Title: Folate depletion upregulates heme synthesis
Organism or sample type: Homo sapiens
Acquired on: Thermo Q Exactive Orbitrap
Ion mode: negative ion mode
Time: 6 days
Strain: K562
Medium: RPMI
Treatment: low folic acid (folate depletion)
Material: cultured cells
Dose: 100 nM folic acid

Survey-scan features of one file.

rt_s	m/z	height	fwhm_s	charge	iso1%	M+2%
187	385.061	1.4e5	5	-	-	-
187	306.060	1.4e5	13	-	-	-
187	259.064	1.0e5	9	-	-	-
187	428.083	1.0e5	6	-	-	-
187	355.044	9.8e4	13	-	-	-
187	281.030	8.7e4	6	-	-	-
187	306.083	8.3e4	6	-	-	-
187	239.019	7.8e4	11	-	-	-
188	375.057	2.3e5	20	1	7	-
188	342.047	2.1e5	16	1	7	-
189	139.051	4.8e5	9	-	-	-
189	325.068	4.8e5	13	1	17	-
189	101.032	4.7e5	9	-	-	-
189	170.046	2.8e5	17	-	-	-
189	154.014	2.7e5	13	-	-	-
189	554.079	2.6e5	15	1	48	-
189	114.936	2.4e5	17	-	-	-
189	290.051	2.3e5	34	-	-	-
189	102.056	2.3e5	15	-	-	-
189	293.070	1.7e5	28	-	-	-
189	847.595	1.6e5	45	-	-	-
189	126.056	1.5e5	9	-	-	-
189	204.051	1.3e5	9	-	-	-
189	194.009	1.3e5	11	-	-	-
189	285.062	1.2e5	6	-	-	-
189	105.936	1.2e5	13	-	-	-
189	226.044	1.1e5	9	-	-	-
189	269.030	1.0e5	6	-	-	-
189	301.068	1.0e5	11	-	-	-
189	399.068	9.9e4	11	-	-	-
189	335.025	9.5e4	9	-	-	-
189	331.078	8.9e4	6	-	-	-
189	335.052	8.9e4	11	-	-	-
189	236.105	8.0e4	9	-	-	-
189	280.046	7.7e4	6	-	-	-
189	292.095	7.6e4	6	-	-	-
191	384.057	5.1e5	25	-	-	-
191	200.056	4.1e5	15	-	-	-
191	95.025	3.2e5	15	-	-	-
191	378.068	2.6e5	14	1	6	-
191	383.073	2.6e5	14	-	-	-
191	439.099	2.2e5	13	-	-	-
191	199.072	2.2e5	19	-	-	-
191	269.078	2.1e5	17	-	-	-
191	271.009	2.0e5	6	-	-	-
191	272.077	1.6e5	25	-	-	-
191	430.099	1.6e5	15	1	10	-
191	247.035	1.4e5	11	-	-	-
191	822.581	1.2e5	47	-	-	-
191	271.046	1.1e5	6	-	-	-
191	244.082	1.1e5	13	-	-	-
191	221.057	8.8e4	7	-	-	-
191	299.051	8.7e4	9	-	-	-
191	446.094	8.4e4	9	-	-	-
191	403.051	7.9e4	11	-	-	-
191	276.044	7.7e4	13	-	-	-
192	312.073	2.4e5	14	-	-	-
193	453.029	5.7e5	10	1	12	-
193	109.041	4.7e5	39	-	-	-
193	215.030	4.4e5	11	-	-	-
193	123.020	3.9e5	11	-	-	-
193	215.009	3.9e5	11	-	-	-
193	187.094	3.7e5	11	-	-	-
193	196.061	3.4e5	15	-	-	-
193	354.046	2.7e5	8	-	-	-
193	238.072	1.8e5	12	-	-	-
193	387.037	1.6e5	9	-	-	-
193	291.094	1.5e5	11	-	-	-
193	183.077	1.4e5	11	-	-	-
193	368.062	1.2e5	13	-	-	-
193	229.082	8.6e4	9	-	-	-
193	303.054	8.1e4	13	-	-	-
194	411.037	7.7e4	11	-	-	-
195	103.040	6.8e5	15	-	-	-
195	186.017	6.0e5	19	-	-	-
195	317.051	5.7e5	19	1	17	9
195	96.993	2.9e5	13	-	-	-
195	187.054	2.5e5	13	-	-	-
195	158.046	2.3e5	32	-	-	-
195	188.056	2.1e5	65	-	-	-
195	189.040	1.9e5	39	-	-	-
195	792.544	1.9e5	19	-	-	-
195	75.009	1.9e5	30	-	-	-
195	359.043	1.8e5	9	-	-	-
195	390.068	1.6e5	18	-	-	-
195	393.084	1.4e5	9	-	-	-
195	369.094	1.2e5	6	-	-	-
195	234.061	1.1e5	15	-	-	-
195	440.103	1.0e5	6	-	-	-
195	134.047	9.8e4	9	-	-	-
195	341.062	8.9e4	15	-	-	-
195	241.217	8.1e4	6	-	-	-
195	252.051	7.9e4	19	-	-	-
195	283.045	7.7e4	6	-	-	-
197	99.045	8.1e5	15	-	-	-
197	221.066	7.3e5	14	-	-	-
197	168.030	7.2e5	22	-	-	-
197	89.024	6.9e5	6	-	-	-
197	127.004	6.7e5	21	-	-	-
197	100.016	6.3e5	13	-	-	-
